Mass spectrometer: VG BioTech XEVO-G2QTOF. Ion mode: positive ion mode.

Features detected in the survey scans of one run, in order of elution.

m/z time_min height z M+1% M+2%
402.671 2.76 5.9e2 - - -
266.161 2.76 8.5e2 - - -
448.183 2.76 5.0e2 - - -
424.157 2.76 6.9e2 - - -
215.093 2.76 6.5e2 - - -
448.201 2.76 5.6e2 - - -
442.179 2.77 5.6e2 - - -
233.103 2.77 6.4e2 - - -
297.146 2.77 5.5e2 - - -
542.701 2.77 5.9e2 - - -
348.132 2.77 5.4e2 - - -
425.156 2.77 9.0e2 - - -
633.222 2.77 7.7e2 - - -
182.985 2.77 5.6e2 - - -
427.153 2.78 7.6e2 - - -
617.233 2.78 6.0e2 - - -
178.049 2.78 6.9e2 - - -
617.212 2.78 4.9e2 - - -
252.146 2.78 6.1e2 - - -
190.078 2.79 7.6e2 - - -
297.144 2.79 6.2e2 - - -
633.233 2.79 8.0e2 - - -
456.677 2.79 6.8e2 - - -
440.669 2.79 7.7e2 - - -
484.179 2.79 6.5e2 - - -
371.147 2.79 4.9e2 - - -
294.159 2.79 4.9e2 - - -
403.155 2.79 1.5e3 - - -
132.081 2.79 5.3e2 - - -
663.237 2.79 5.2e2 - - -
159.092 2.80 1.3e3 - - -
440.167 2.80 1.4e3 2 47 -
252.141 2.80 6.0e2 - - -
476.217 2.80 5.9e2 - - -
456.683 2.80 9.9e2 - - -
633.216 2.80 7.2e2 - - -
425.162 2.81 1.5e3 - - -
609.195 2.81 7.2e2 - - -
793.297 2.81 6.7e2 - - -
385.176 2.81 5.6e2 - - -
346.138 2.81 7.2e2 - - -
247.107 2.81 6.0e2 - - -
163.039 2.81 7.7e2 - - -
476.211 2.81 5.5e2 - - -
631.215 2.81 1.5e3 1 39 -
456.677 2.81 7.7e2 2 51 -
609.705 2.81 6.0e2 2 51 -
350.169 2.82 7.0e2 - - -
376.490 2.82 4.8e2 3 91 -
309.146 2.82 1.3e3 - - -
600.192 2.82 5.7e2 2 63 -
223.065 2.82 5.0e2 - - -
252.143 2.82 7.0e2 - - -
424.156 2.82 6.0e2 - - -
294.169 2.82 5.9e2 - - -
121.066 2.82 5.6e2 - - -
297.074 2.82 5.0e2 - - -
385.171 2.83 7.3e2 - - -
223.061 2.83 6.9e2 - - -
371.147 2.83 5.8e2 - - -
426.165 2.83 8.8e2 - - -
425.665 2.83 8.6e2 - - -
257.138 2.83 6.5e2 - - -
312.160 2.83 6.2e2 - - -
368.147 2.83 6.1e2 - - -
456.173 2.83 8.8e2 - - -
247.111 2.83 5.1e2 - - -
609.202 2.83 1.1e3 2 55 -
484.200 2.83 7.9e2 - - -
633.238 2.83 7.2e2 - - -
427.157 2.83 6.5e2 - - -
434.171 2.83 7.2e2 - - -
454.648 2.83 6.6e2 - - -
497.240 2.83 5.5e2 - - -
491.181 2.83 5.5e2 - - -
385.175 2.84 1.3e3 - - -
207.099 2.84 5.2e2 - - -
130.967 2.84 8.0e2 - - -
257.142 2.84 7.7e2 - - -
368.152 2.84 6.9e2 - - -
500.259 2.84 1.5e3 - - -
601.706 2.84 6.6e2 - - -
411.159 2.84 6.3e2 - - -
427.151 2.84 7.6e2 - - -
602.205 2.85 1.2e3 - - -
206.081 2.85 8.1e2 - - -
309.146 2.85 5.5e2 - - -
257.138 2.85 5.8e2 - - -
376.484 2.85 5.4e2 - - -
347.172 2.85 5.3e2 - - -
544.237 2.85 5.0e2 - - -
368.148 2.86 7.6e2 - - -
249.628 2.86 5.8e2 - - -
633.234 2.86 6.5e2 1 47 -
331.173 2.86 6.3e2 - - -
427.144 2.86 9.7e2 - - -
425.666 2.86 8.1e2 - - -
249.623 2.86 5.2e2 - - -
618.232 2.86 7.9e2 - - -
617.255 2.87 6.5e2 - - -
385.174 2.87 1.1e3 - - -
462.194 2.87 5.0e2 - - -
441.678 2.87 5.3e2 - - -
618.244 2.87 5.1e2 - - -
544.242 2.87 4.8e2 - - -
385.168 2.88 6.2e2 - - -
369.649 2.88 5.7e2 - - -
115.087 2.88 6.4e2 - - -
371.150 2.88 5.6e2 - - -
529.302 2.88 1.3e3 - - -
633.232 2.88 6.5e2 - - -
280.138 2.88 5.2e2 - - -
440.161 2.88 5.8e2 - - -
457.190 2.88 5.3e2 - - -
633.219 2.89 5.1e2 - - -
281.149 2.89 7.6e2 - - -
604.225 2.89 4.9e2 - - -
427.147 2.90 5.2e2 - - -
453.639 2.90 6.8e2 - - -
609.209 2.90 6.6e2 - - -
457.183 2.90 8.9e2 - - -
633.229 2.90 8.0e2 1 45 -
441.172 2.91 7.8e2 - - -
616.215 2.91 5.3e2 - - -
609.189 2.91 5.2e2 - - -
267.169 2.91 6.2e2 - - -
647.236 2.91 5.7e2 - - -
617.215 2.91 5.6e2 - - -
385.178 2.92 5.0e2 - - -
441.179 2.92 9.0e2 - - -
281.150 2.92 7.2e2 - - -
599.193 2.92 6.2e2 - - -
188.070 2.92 5.5e2 - - -
617.245 2.92 5.3e2 - - -
600.194 2.92 7.1e2 2 52 -
454.643 2.92 5.9e2 - - -
520.243 2.93 7.1e2 - - -
279.135 2.93 7.0e2 - - -
500.262 2.93 5.0e2 - - -
600.203 2.93 4.8e2 - - -
627.157 2.93 9.8e2 1 38 -
434.172 2.93 5.8e2 2 46 -
376.487 2.93 5.0e2 - - -
189.093 2.93 8.2e2 - - -
663.223 2.93 4.9e2 - - -
425.665 2.94 8.1e2 1 45 -
490.185 2.94 7.0e2 - - -
147.080 2.94 1.1e3 - - -
307.182 2.94 7.8e2 - - -
385.174 2.94 5.1e2 - - -
189.091 2.94 1.1e3 1 18 -
233.103 2.94 7.5e2 - - -
246.603 2.94 7.0e2 - - -
616.213 2.94 5.1e2 - - -
617.225 2.95 9.9e2 - - -
307.178 2.95 9.7e2 - - -
543.710 2.95 5.5e2 - - -
462.195 2.95 8.3e2 - - -
520.230 2.95 4.8e2 - - -
235.145 2.95 1.1e3 - - -
440.167 2.95 1.1e3 - - -
186.956 2.95 5.8e2 - - -
441.174 2.95 9.1e2 2 34 -
478.228 2.95 7.9e2 - - -
449.173 2.95 6.7e2 - - -
280.140 2.96 7.9e2 - - -
257.136 2.96 5.5e2 - - -
281.147 2.96 6.2e2 - - -
627.146 2.96 5.3e2 - - -
490.176 2.96 9.5e2 - - -
177.053 2.96 9.2e2 - - -
265.638 2.96 4.9e2 - - -
634.229 2.96 8.0e2 - - -
163.036 2.96 5.2e2 - - -
609.200 2.97 6.4e2 1 51 -
297.138 2.97 5.6e2 - - -
469.186 2.97 6.5e2 - - -
182.986 2.97 5.5e2 - - -
266.157 2.97 1.0e3 - - -
130.967 2.97 8.6e2 - - -
663.234 2.97 6.6e2 - - -
440.671 2.98 6.4e2 - - -
177.055 2.98 5.9e2 - - -
141.959 2.98 5.9e2 - - -
110.019 2.98 5.1e2 - - -
663.244 2.98 6.7e2 - - -
128.951 2.98 6.2e2 - - -
377.153 2.98 5.9e2 - - -
348.175 2.98 5.6e2 - - -
297.141 2.99 5.5e2 - - -
617.207 2.99 5.2e2 - - -
440.170 2.99 1.1e3 2 43 -
280.141 2.99 9.0e2 - - -
233.105 2.99 7.3e2 - - -
235.141 2.99 6.4e2 - - -
455.177 2.99 4.9e2 - - -
110.020 3.00 6.6e2 - - -
376.488 3.00 6.3e2 - - -
279.137 3.00 5.0e2 - - -
500.250 3.01 7.8e2 - - -
281.150 3.01 6.5e2 - - -
385.174 3.01 6.0e2 - - -
266.160 3.01 7.6e2 - - -
461.184 3.01 5.1e2 - - -
500.237 3.02 4.8e2 - - -
633.242 3.02 8.5e2 - - -
252.144 3.02 5.8e2 - - -
130.159 3.02 5.0e2 - - -
634.229 3.02 5.2e2 - - -
281.148 3.02 4.9e2 - - -
158.003 3.03 5.8e2 - - -
233.105 3.03 1.1e3 - - -
605.211 3.03 6.9e2 - - -
617.211 3.03 5.1e2 - - -
424.160 3.03 5.0e2 - - -
130.966 3.03 6.4e2 - - -
605.235 3.03 1.1e3 - - -
249.123 3.03 1.3e3 - - -
235.076 3.03 1.2e3 - - -
153.128 3.03 9.5e2 - - -
343.178 3.03 6.3e2 - - -
323.173 3.03 5.0e2 - - -
521.207 3.03 4.9e2 - - -
602.205 3.04 7.1e2 - - -
361.192 3.04 5.6e2 - - -
425.671 3.04 6.6e2 - - -
385.184 3.04 5.2e2 - - -
266.159 3.04 4.8e2 - - -
120.045 3.04 1.0e3 - - -
130.162 3.04 5.0e2 - - -
617.224 3.04 7.7e2 - - -
138.055 3.04 5.5e2 - - -
602.219 3.05 1.1e3 - - -
429.169 3.05 4.9e2 - - -
361.187 3.05 8.2e2 - - -
631.213 3.05 7.5e2 - - -
632.210 3.05 5.8e2 - - -
323.169 3.05 5.7e2 - - -
385.174 3.05 5.5e2 - - -
663.186 3.05 5.9e2 - - -
557.264 3.06 5.8e2 - - -
762.110 3.06 8.2e2 - - -
265.638 3.06 6.0e2 - - -
557.274 3.06 4.9e2 - - -
558.610 3.06 6.6e2 - - -
1116.216 3.06 1.1e3 - - -
1118.197 3.07 6.0e2 - - -
605.220 3.07 9.5e2 - - -
763.097 3.07 7.4e2 - - -
190.050 3.07 5.9e2 - - -
426.164 3.07 5.3e2 2 45 -
913.189 3.07 4.8e2 1 70 -
1115.194 3.07 5.9e2 - - -
444.170 3.07 5.7e2 - - -
617.213 3.07 5.4e2 - - -
736.150 3.07 9.9e2 - - -
601.194 3.07 6.3e2 - - -
663.194 3.07 5.3e2 - - -
1117.208 3.07 1.2e3 - - -
133.062 3.07 5.3e2 - - -
135.044 3.07 5.3e2 - - -
515.119 3.08 5.2e2 - - -
601.085 3.08 9.3e2 - - -
707.181 3.08 8.4e2 - - -
444.168 3.08 5.7e2 - - -
560.614 3.08 1.6e3 - - -
179.034 3.08 1.1e3 - - -
191.092 3.08 6.7e2 - - -
1118.225 3.08 5.6e2 - - -
498.199 3.08 1.3e3 - - -
728.168 3.08 6.3e2 - - -
1115.211 3.08 5.6e2 - - -
558.112 3.09 1.3e3 - - -
913.203 3.09 7.0e2 1 83 -
131.070 3.09 6.9e2 - - -
543.133 3.09 6.0e2 - - -
398.203 3.09 1.1e3 - - -
265.136 3.09 8.2e2 - - -
913.722 3.09 5.3e2 2 109 -
958.312 3.09 9.5e2 1 22 -
736.660 3.09 1.1e3 2 56 -
370.172 3.09 1.0e3 - - -
605.226 3.09 6.7e2 - - -
440.170 3.09 5.9e2 - - -
145.086 3.10 1.2e3 - - -
279.137 3.10 5.2e2 - - -
764.107 3.10 5.2e2 - - -
631.206 3.10 7.1e2 - - -
415.653 3.10 5.4e2 - - -
763.114 3.10 1.3e3 - - -
543.140 3.10 5.7e2 - - -
633.233 3.10 9.5e2 - - -
241.619 3.10 7.7e2 - - -
558.615 3.11 5.3e2 - - -
270.012 3.11 4.9e2 - - -
413.176 3.11 7.2e2 - - -
561.112 3.11 5.9e2 - - -
469.226 3.11 4.8e2 - - -
762.105 3.11 9.0e2 - - -
631.219 3.11 8.8e2 - - -
633.224 3.11 7.2e2 - - -
270.004 3.12 5.9e2 - - -
454.019 3.12 5.4e2 - - -
139.038 3.12 5.2e2 - - -
202.124 3.12 1.2e3 - - -
456.185 3.12 9.4e2 - - -
337.093 3.12 8.6e2 - - -
413.170 3.12 7.4e2 - - -
424.670 3.13 9.1e2 - - -
616.212 3.13 5.9e2 - - -
663.241 3.13 8.1e2 - - -
317.125 3.13 5.4e2 - - -
248.624 3.15 5.1e2 - - -
249.125 3.15 8.3e2 - - -
234.025 3.15 5.5e2 - - -
171.150 3.15 8.1e2 - - -
599.202 3.15 5.6e2 - - -
165.055 3.16 1.1e3 - - -
171.148 3.16 7.2e2 - - -
617.226 3.16 5.6e2 - - -
581.237 3.16 1.2e3 - - -
241.621 3.16 7.1e2 - - -
597.177 3.16 6.5e2 - - -
605.231 3.16 6.2e2 - - -
602.210 3.16 1.0e3 - - -
281.148 3.16 5.6e2 - - -
426.171 3.16 6.5e2 - - -
456.180 3.16 6.3e2 - - -
147.045 3.17 1.3e3 - - -
599.189 3.17 1.1e3 - - -
616.203 3.17 6.9e2 - - -
585.212 3.17 6.1e2 1 43 -
280.142 3.17 1.3e3 - - -
316.167 3.17 7.3e2 - - -
600.191 3.17 8.7e2 - - -
615.182 3.17 8.0e2 - - -
265.156 3.18 9.4e2 - - -
249.125 3.18 8.1e2 - - -
632.221 3.18 8.6e2 - - -
426.175 3.18 8.2e2 - - -
219.101 3.18 6.5e2 - - -
130.967 3.18 6.2e2 - - -
280.645 3.18 4.8e2 - - -
362.192 3.18 8.9e2 - - -
581.235 3.18 8.5e2 - - -
418.208 3.18 5.6e2 - - -
281.154 3.18 4.9e2 - - -
633.227 3.18 1.2e3 - - -
600.203 3.18 6.0e2 - - -
353.085 3.18 6.0e2 - - -
581.245 3.19 9.4e2 - - -
440.177 3.19 6.0e2 - - -
241.620 3.19 7.2e2 - - -
631.218 3.19 1.4e3 - - -
616.207 3.19 6.3e2 - - -
481.690 3.19 5.6e2 - - -
461.193 3.19 1.4e3 - - -
332.160 3.19 8.7e2 - - -
147.043 3.19 7.3e2 - - -
633.244 3.19 5.9e2 - - -
633.216 3.19 5.6e2 - - -
110.020 3.20 6.5e2 - - -
219.105 3.20 9.2e2 - - -
317.123 3.20 7.4e2 - - -
609.207 3.20 5.7e2 1 49 -
241.617 3.20 5.2e2 - - -
147.047 3.20 5.3e2 - - -
193.051 3.20 4.9e2 - - -
440.170 3.21 7.4e2 - - -
441.176 3.21 9.1e2 - - -
312.121 3.21 6.0e2 - - -
356.109 3.21 4.9e2 - - -
475.183 3.21 9.6e2 - - -
249.125 3.22 7.1e2 - - -
191.107 3.22 6.7e2 - - -
128.952 3.22 5.4e2 - - -
444.165 3.22 4.9e2 - - -
616.218 3.22 4.9e2 - - -
470.226 3.22 1.5e3 - - -
633.236 3.22 5.9e2 - - -
312.125 3.23 4.9e2 - - -
265.139 3.23 1.4e3 2 22 -
425.665 3.23 8.0e2 - - -
426.172 3.23 1.1e3 1 17 -
158.002 3.23 5.6e2 - - -
307.177 3.23 8.6e2 - - -
470.232 3.24 1.2e3 - - -
130.966 3.24 4.8e2 - - -
201.132 3.24 9.6e2 - - -
219.160 3.24 8.4e2 - - -
616.208 3.24 6.4e2 - - -
343.175 3.24 5.7e2 - - -
88.113 3.25 7.8e2 - - -
472.235 3.25 8.9e2 - - -
426.179 3.25 6.3e2 - - -
307.180 3.25 5.8e2 - - -
130.051 3.25 6.1e2 - - -
264.125 3.25 5.2e2 - - -
474.166 3.25 5.0e2 - - -
249.123 3.26 7.6e2 - - -
